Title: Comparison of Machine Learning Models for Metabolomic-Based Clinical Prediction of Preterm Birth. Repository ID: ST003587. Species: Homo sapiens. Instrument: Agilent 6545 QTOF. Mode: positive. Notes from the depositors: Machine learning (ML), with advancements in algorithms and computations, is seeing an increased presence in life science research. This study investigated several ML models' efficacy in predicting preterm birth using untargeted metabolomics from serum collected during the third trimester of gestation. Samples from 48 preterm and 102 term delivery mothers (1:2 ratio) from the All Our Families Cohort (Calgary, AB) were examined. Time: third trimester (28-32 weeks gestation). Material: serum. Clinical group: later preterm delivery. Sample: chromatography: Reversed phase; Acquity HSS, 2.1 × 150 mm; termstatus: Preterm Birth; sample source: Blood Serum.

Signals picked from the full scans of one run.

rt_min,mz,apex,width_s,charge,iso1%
14.76,140.995,6.7e3,17,-,-
14.76,139.988,6.5e3,13,-,-
14.77,90.507,3.4e4,10,-,-
14.87,281.247,8.8e3,5,1,16
14.88,653.427,6.5e3,19,1,34
14.99,619.489,8.6e3,18,-,-
15.39,923.012,3.8e4,19,-,-
15.40,121.051,9.5e4,19,-,-
15.59,121.051,9.0e4,19,-,-
15.75,922.010,2.3e5,19,-,-
16.12,121.051,9.6e4,19,-,-
16.67,121.051,8.8e4,19,-,-
16.67,923.012,4.2e4,19,-,-
17.06,922.010,2.3e5,20,-,-
17.06,121.051,9.5e4,20,-,-
17.51,121.051,9.1e4,19,-,-
17.96,922.010,2.3e5,18,1,17
18.61,121.051,9.5e4,38,-,-
